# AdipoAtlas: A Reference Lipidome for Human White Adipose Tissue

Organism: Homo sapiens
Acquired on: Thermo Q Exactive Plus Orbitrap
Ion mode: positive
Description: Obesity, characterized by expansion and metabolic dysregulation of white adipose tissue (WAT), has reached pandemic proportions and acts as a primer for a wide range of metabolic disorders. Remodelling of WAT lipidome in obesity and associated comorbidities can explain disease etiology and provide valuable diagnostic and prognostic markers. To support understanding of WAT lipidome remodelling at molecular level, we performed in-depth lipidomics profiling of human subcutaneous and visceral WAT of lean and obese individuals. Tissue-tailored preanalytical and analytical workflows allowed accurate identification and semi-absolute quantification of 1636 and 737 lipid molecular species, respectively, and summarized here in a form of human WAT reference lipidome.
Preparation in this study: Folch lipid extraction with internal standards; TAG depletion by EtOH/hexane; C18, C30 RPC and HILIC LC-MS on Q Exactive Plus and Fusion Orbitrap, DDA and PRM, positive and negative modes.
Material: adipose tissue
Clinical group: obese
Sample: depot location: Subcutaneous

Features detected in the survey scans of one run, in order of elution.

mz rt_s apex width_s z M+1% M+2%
114.092 1363 1.9e6 9 - - -
199.189 1363 1.8e6 10 - - -
842.723 1364 2.3e6 12 1 62 15
847.678 1364 2.2e6 12 1 57 20
863.652 1364 7.3e5 12 1 62 19
160.023 1366 9.3e5 17 - - -
119.086 1368 5.9e5 185 - - -
214.098 1368 5.7e5 4 - - -
159.030 1368 1.3e6 3 - - -
498.901 1369 5.3e5 112 - - -
146.980 1369 2.4e6 5 - - -
158.154 1369 1.1e6 19 - - -
102.092 1370 2.7e6 13 - - -
199.189 1370 1.8e6 47 1 7 -
925.782 1370 7.6e5 7 1 59 23
216.923 1370 1.1e6 118 - - -
226.951 1371 4.3e6 49 - - -
121.123 1372 1.7e6 20 - - -
158.964 1372 1.1e6 49 - - -
899.767 1372 9.2e5 10 1 62 -
118.065 1374 1.8e6 19 - - -
894.754 1375 2.4e6 9 1 56 -
899.709 1375 2.4e6 9 1 57 18
146.980 1375 2.2e6 8 - - -
889.667 1375 9.3e5 10 1 57 18
672.595 1375 8.3e5 8 1 39 -
874.697 1375 1.5e6 10 - - -
915.683 1375 8.7e5 8 1 65 19
677.551 1375 7.9e5 8 1 45 -
430.914 1376 8.4e5 122 - - -
141.000 1376 5.4e6 5 - - -
149.023 1376 3.3e6 15 - - -
214.085 1376 2.1e6 21 - - -
362.926 1377 9.4e5 122 - - -
868.738 1378 2.7e6 12 1 60 -
873.693 1378 2.4e6 9 - - -
875.700 1378 5.1e5 9 1 21 -
102.092 1380 3.5e6 15 - - -
212.074 1380 2.6e6 68 - - -
787.620 1381 1.4e6 8 1 51 -
771.647 1382 5.4e6 9 1 50 15
149.023 1382 3.1e6 7 - - -
214.095 1382 2.0e6 23 - - -
214.084 1383 1.9e6 6 - - -
797.662 1384 5.5e6 15 1 52 16
745.631 1384 1.7e6 9 1 54 16
813.636 1384 1.4e6 15 1 57 14
146.980 1385 1.8e6 3 - - -
125.986 1385 7.9e5 7 - - -
160.023 1386 9.0e5 11 - - -
839.652 1387 1.5e6 14 1 55 -
121.122 1387 1.3e6 3 - - -
214.095 1388 1.9e6 10 - - -
146.980 1388 1.7e6 2 - - -
118.065 1389 1.8e6 5 - - -
149.023 1389 3.0e6 7 - - -
214.084 1389 2.0e6 12 - - -
114.092 1389 1.7e6 3 - - -
141.000 1391 5.7e6 5 - - -
160.023 1391 8.8e5 4 - - -
121.123 1392 1.5e6 4 - - -
921.773 1392 9.6e5 9 - - -
925.725 1392 7.1e5 11 - - -
102.092 1392 2.7e6 8 - - -
125.986 1393 8.4e5 25 - - -
118.065 1395 1.7e6 6 - - -
121.122 1395 1.4e6 4 - - -
865.667 1395 1.4e6 13 1 61 -
849.693 1396 5.5e6 15 - - -
159.011 1396 3.1e6 51 - - -
851.700 1396 1.0e6 15 - - -
114.092 1396 1.6e6 4 - - -
214.095 1397 1.8e6 21 - - -
850.697 1397 3.0e6 16 - - -
214.085 1398 2.3e6 11 - - -
214.096 1399 1.8e6 5 - - -
149.023 1400 3.0e6 7 - - -
171.138 1400 6.3e5 567 1 13 -
901.725 1400 4.3e6 15 1 67 22
806.722 1400 1.9e6 10 1 57 16
917.699 1400 1.1e6 15 - - -
780.707 1401 1.3e6 8 1 50 14
892.686 1401 1.0e6 14 - - -
114.092 1401 1.8e6 15 - - -
102.092 1402 2.5e6 3 - - -
121.122 1402 1.8e6 12 - - -
891.683 1402 1.7e6 15 - - -
918.702 1402 6.7e5 15 - - -
946.785 1402 5.5e5 8 1 67 -
873.763 1402 5.0e5 9 - - -
832.738 1403 1.8e6 8 1 53 17
920.769 1403 1.2e6 12 - - -
811.678 1403 7.8e5 10 1 62 25
785.662 1403 5.1e5 8 - - -
118.065 1403 1.8e6 24 - - -
146.980 1404 1.6e6 9 - - -
102.128 1404 7.8e5 307 - - -
212.074 1405 2.5e6 31 - - -
837.694 1405 8.6e5 9 - - -
925.725 1405 8.2e5 9 1 63 -
160.023 1405 8.4e5 6 1 15 -
863.709 1407 6.0e5 10 - - -
838.697 1407 5.2e5 9 1 33 -
177.055 1409 3.5e6 26 - - -
149.023 1409 3.1e6 9 - - -
214.084 1409 2.3e6 9 - - -
159.030 1409 1.4e6 10 - - -
160.023 1409 9.6e5 13 - - -
858.754 1411 1.4e6 13 - - -
705.582 1411 6.2e5 7 1 64 -
928.744 1411 7.3e5 13 1 34 -
884.769 1411 5.7e5 13 - - -
215.089 1412 2.1e6 58 - - -
700.627 1413 2.1e6 7 1 45 -
841.667 1413 1.7e6 10 1 58 13
927.740 1413 1.2e6 15 - - -
859.757 1413 8.7e5 13 - - -
102.092 1414 3.2e6 11 - - -
149.023 1414 2.6e6 4 - - -
815.652 1416 8.6e5 8 - - -
521.456 1416 6.2e5 6 - - -
922.785 1416 5.4e6 9 1 66 25
799.678 1416 4.5e6 8 1 59 15
102.092 1416 3.9e6 2 1 6 -
125.986 1416 6.2e5 2 - - -
549.487 1416 5.3e5 8 1 41 -
214.095 1417 1.7e6 8 - - -
114.092 1418 1.4e6 7 - - -
523.472 1418 8.1e5 8 1 37 -
149.023 1419 2.6e6 3 - - -
867.683 1419 1.7e6 9 1 64 18
773.662 1419 8.2e5 6 1 49 26
160.023 1421 8.6e5 2 - - -
118.065 1424 1.7e6 3 - - -
901.797 1424 1.1e6 12 - - -
214.095 1425 1.9e6 18 - - -
903.740 1426 5.1e6 11 1 60 21
159.011 1426 3.1e6 10 - - -
102.092 1426 3.0e6 4 - - -
121.122 1426 1.9e6 42 - - -
199.188 1426 1.6e6 10 - - -
919.714 1426 9.4e5 16 1 63 -
200.074 1426 6.7e5 222 1 18 -
118.065 1427 1.7e6 6 - - -
879.731 1428 2.4e6 10 1 23 -
893.699 1428 2.2e6 11 1 62 20
948.800 1428 8.2e5 8 1 64 -
144.982 1429 2.8e6 7 - - -
146.980 1429 1.4e6 6 - - -
834.754 1429 4.8e6 12 - - -
922.785 1429 3.2e6 10 1 65 -
114.092 1429 1.6e6 2 - - -
159.030 1429 1.5e6 5 - - -
214.085 1430 2.4e6 21 - - -
927.740 1431 1.1e6 10 - - -
119.086 1433 5.8e5 65 - - -
102.092 1433 2.8e6 13 - - -
835.757 1433 2.7e6 11 1 32 7
928.743 1433 6.5e5 9 - - -
808.738 1434 2.8e6 10 1 61 -
149.023 1434 2.7e6 3 - - -
214.085 1434 2.1e6 11 - - -
216.923 1434 7.9e5 16 - - -
199.189 1435 1.7e6 11 - - -
886.785 1435 2.1e6 10 1 61 20
813.694 1435 1.1e6 7 1 54 21
865.725 1436 2.6e6 7 1 54 19
839.709 1436 1.7e6 10 1 59 21
114.092 1436 1.6e6 6 - - -
950.816 1436 1.1e6 12 1 69 -
891.740 1436 8.3e5 8 1 65 20
782.722 1436 7.5e5 9 1 49 -
881.699 1436 6.3e5 5 1 60 16
855.683 1436 5.1e5 6 1 57 -
288.922 1436 6.5e5 21 - - -
159.011 1437 3.2e6 15 - - -
212.074 1437 2.4e6 6 - - -
177.055 1438 3.4e6 16 - - -
955.772 1438 6.0e5 6 1 55 -
236.071 1438 1.8e6 16 1 11 7
362.926 1438 7.2e5 19 - - -
214.095 1439 1.8e6 11 - - -
929.756 1439 3.2e6 8 1 58 20
149.023 1439 2.8e6 7 - - -
214.085 1439 1.8e6 13 - - -
114.092 1439 1.6e6 6 - - -
144.982 1440 3.2e6 16 - - -
945.730 1440 7.1e5 8 1 78 -
214.084 1441 2.4e6 14 - - -
146.980 1441 1.6e6 28 - - -
214.096 1443 1.8e6 3 - - -
118.065 1443 1.7e6 17 - - -
160.023 1444 9.2e5 23 - - -
215.089 1444 2.1e6 39 - - -
160.023 1445 8.6e5 8 - - -
854.728 1446 5.7e6 10 1 29 8
102.092 1446 4.0e6 7 - - -
869.699 1446 1.8e6 12 - - -
100.199 1447 1.4e6 3 - - -
100.087 1448 1.2e6 4 - - -
100.087 1448 3.0e6 4 - - -
870.702 1448 1.0e6 12 1 33 -
905.756 1449 5.0e6 13 1 59 17
827.709 1449 3.6e6 12 1 58 -
159.011 1449 3.0e6 6 - - -
549.487 1449 1.4e6 7 1 32 -
874.829 1449 9.8e5 3 1 51 -
575.503 1449 8.8e5 10 - - -
523.472 1449 8.2e5 11 - - -
577.519 1449 6.9e5 8 1 39 -
849.815 1449 5.6e5 3 - - -
100.311 1449 5.4e5 9 - - -
929.834 1449 5.3e5 13 - - -
100.198 1449 7.3e5 9 - - -
829.715 1450 6.1e5 12 - - -
874.740 1451 8.2e5 10 - - -
141.000 1451 5.6e6 3 - - -
159.030 1451 1.2e6 5 - - -
200.074 1452 7.1e5 182 - - -
843.683 1452 6.8e5 12 - - -
848.812 1452 6.0e5 5 1 46 -
214.095 1453 1.9e6 13 - - -
214.085 1455 1.7e6 3 - - -
121.122 1455 2.0e6 14 - - -
798.744 1455 1.6e6 9 1 23 -
801.694 1455 7.8e5 7 1 53 25
947.727 1455 6.4e5 12 1 64 -
926.816 1456 4.4e6 9 1 63 22
895.714 1456 2.7e6 15 1 57 20
551.503 1456 7.3e5 24 - - -
904.818 1456 5.6e5 12 - - -
103.112 1456 5.5e5 203 - - -
102.092 1456 2.5e6 4 - - -
141.000 1457 5.7e6 4 - - -
159.011 1457 3.0e6 6 - - -
114.092 1457 1.4e6 13 - - -
214.095 1459 2.1e6 10 - - -
102.092 1460 2.5e6 9 - - -
921.731 1462 8.5e5 22 - - -
888.801 1463 3.7e6 13 1 64 21
952.832 1463 8.5e5 10 1 70 23
159.011 1464 3.4e6 16 - - -
114.092 1464 1.6e6 5 - - -
893.756 1464 1.4e6 13 - - -
214.084 1465 2.4e6 13 - - -
215.087 1465 1.2e6 39 - - -
199.189 1466 1.8e6 25 - - -
149.023 1466 2.9e6 22 - - -
867.740 1467 3.7e6 10 1 60 19
931.772 1467 1.6e6 9 1 68 21
883.714 1467 1.1e6 9 1 56 17
894.759 1467 9.6e5 11 1 38 -
836.769 1468 4.5e6 11 1 58 19
226.951 1468 4.2e6 20 - - -
212.074 1468 2.6e6 54 - - -
841.725 1468 2.1e6 9 1 55 17
498.901 1468 5.4e5 20 - - -
957.788 1468 5.1e5 8 1 58 -
810.754 1468 7.8e5 20 - - -
857.699 1468 6.1e5 8 - - -
214.085 1469 2.1e6 15 - - -
214.085 1469 2.2e6 12 - - -
146.980 1469 1.7e6 6 - - -
144.982 1470 3.6e6 29 - - -
160.023 1470 9.0e5 6 - - -
236.071 1470 2.7e6 14 1 13 -
114.092 1470 1.7e6 9 - - -
216.923 1470 9.4e5 18 - - -
217.089 1471 1.6e6 56 1 6 -
362.926 1471 8.7e5 21 - - -
288.922 1471 7.5e5 21 - - -
430.914 1471 8.4e5 21 - - -
177.055 1472 3.2e6 15 - - -
158.964 1472 1.0e6 21 - - -
114.092 1473 1.5e6 3 - - -
102.092 1474 2.8e6 3 - - -
121.122 1474 1.9e6 36 - - -
118.065 1474 1.7e6 6 - - -
160.023 1475 9.9e5 11 1 10 -
159.011 1475 3.0e6 3 - - -
189.097 1475 7.3e5 162 - - -
923.745 1476 2.4e6 6 1 66 26
910.781 1476 2.1e6 9 1 42 18
146.980 1476 1.6e6 16 1 9 -
100.423 1476 1.1e6 3 3 17 -
100.310 1477 5.8e5 2 - - -
149.023 1477 2.4e6 3 - - -
930.848 1478 1.4e6 9 1 63 -
102.092 1478 2.6e6 4 - - -
100.423 1478 1.8e6 3 3 11 -
114.092 1478 1.4e6 3 - - -
214.095 1479 1.9e6 15 - - -
125.986 1480 6.9e5 67 - - -
100.311 1480 3.2e6 8 3 24 -
114.092 1480 1.3e6 5 - - -
100.311 1480 1.2e6 4 3 20 -
876.843 1480 7.2e5 7 1 70 -
928.832 1481 2.9e6 11 1 63 -
883.762 1481 2.7e6 15 - - -
897.730 1481 2.5e6 18 - - -
100.423 1481 2.2e6 3 3 16 -
876.845 1481 1.1e6 6 - - -
949.743 1481 1.1e6 12 - - -
100.422 1481 8.1e5 3 - - -
100.535 1481 6.6e5 10 3 13 -
899.737 1481 6.1e5 15 - - -
603.534 1482 9.0e5 12 1 54 -
876.765 1482 6.8e5 9 - - -
189.097 1482 5.9e5 5 - - -
100.312 1483 3.5e6 7 - - -
215.089 1483 2.1e6 36 - - -
214.085 1484 2.2e6 15 - - -
876.756 1484 1.1e6 11 - - -
102.092 1485 2.0e6 4 - - -
159.011 1486 3.1e6 7 - - -
577.519 1486 2.2e6 10 1 39 -
898.733 1486 1.4e6 19 - - -
884.766 1486 6.1e5 13 - - -
950.746 1486 6.1e5 11 1 34 -
149.023 1487 2.2e6 6 - - -
214.097 1487 7.9e5 2 - - -
551.503 1489 9.7e5 10 1 34 -
149.023 1489 2.4e6 2 - - -
144.982 1491 3.4e6 5 - - -
149.023 1492 2.5e6 3 - - -
214.095 1492 1.7e6 8 - - -
114.092 1492 1.3e6 8 - - -
214.081 1492 6.6e5 4 - - -
214.085 1492 1.8e6 7 - - -
146.980 1492 1.7e6 4 - - -
233.112 1492 5.4e5 211 - - -
102.128 1493 7.6e5 88 - - -
149.023 1494 2.6e6 3 - - -
827.779 1494 1.7e6 11 1 58 -
871.714 1494 1.2e6 13 1 53 -
857.747 1494 9.2e5 15 - - -
145.017 1495 7.9e5 72 - - -
214.084 1495 2.4e6 14 - - -
102.092 1496 3.7e6 10 - - -
864.801 1496 1.9e6 9 1 52 16
829.725 1496 1.5e6 8 1 59 19
916.832 1498 5.4e5 16 1 68 24
146.980 1499 1.9e6 8 - - -
214.084 1500 2.0e6 4 - - -
114.092 1502 1.7e6 22 - - -
890.816 1503 2.6e6 18 1 59 18
895.772 1503 2.0e6 11 1 58 20
118.065 1503 1.7e6 16 - - -
911.746 1503 7.1e5 11 - - -
214.085 1503 2.2e6 5 - - -
158.964 1503 1.1e6 9 - - -
870.760 1504 6.6e5 17 - - -
199.189 1506 1.8e6 17 1 7 -
121.123 1507 1.8e6 9 - - -
874.785 1507 5.9e5 5 - - -
102.092 1507 3.7e6 3 - - -
144.982 1508 3.9e6 31 - - -
199.189 1509 1.7e6 11 - - -
869.756 1509 1.2e6 14 - - -
160.023 1510 9.8e5 27 - - -
214.085 1510 2.2e6 10 - - -
146.980 1510 1.9e6 8 - - -
118.065 1511 1.8e6 3 - - -
121.123 1511 1.7e6 4 - - -
158.964 1513 1.2e6 25 - - -
159.030 1514 1.3e6 8 - - -
196.170 1514 5.9e5 638 - - -
149.023 1514 3.1e6 22 - - -
121.123 1516 1.8e6 10 - - -
214.085 1516 1.8e6 4 - - -
159.011 1516 3.2e6 30 - - -
214.084 1516 2.5e6 20 - - -
216.094 1516 1.3e6 558 - - -
226.951 1517 4.9e6 30 - - -
212.074 1517 2.6e6 29 - - -
935.803 1517 1.8e6 11 1 61 -
951.777 1517 6.2e5 10 - - -
149.023 1518 2.6e6 2 - - -
118.065 1519 1.9e6 4 - - -
159.011 1520 3.2e6 7 - - -
930.847 1520 2.4e6 11 1 62 -
149.023 1521 2.9e6 3 - - -
119.086 1521 5.8e5 83 - - -
218.084 1522 8.1e5 342 - - -
125.986 1522 8.0e5 21 - - -
114.092 1522 1.7e6 9 1 9 -
925.761 1524 2.3e6 13 1 71 22
121.123 1524 2.0e6 19 - - -
100.536 1524 6.6e5 11 - - -
932.859 1524 5.5e5 15 1 68 31
114.092 1525 1.8e6 3 - - -
146.980 1525 1.8e6 9 - - -
212.074 1526 2.6e6 4 - - -
149.023 1527 2.8e6 9 - - -
102.092 1527 3.0e6 3 - - -
118.065 1527 1.7e6 10 - - -
210.058 1528 1.0e6 532 - - -
907.841 1528 6.9e5 11 1 23 -
212.074 1530 2.5e6 9 - - -
160.023 1530 1.0e6 9 - - -
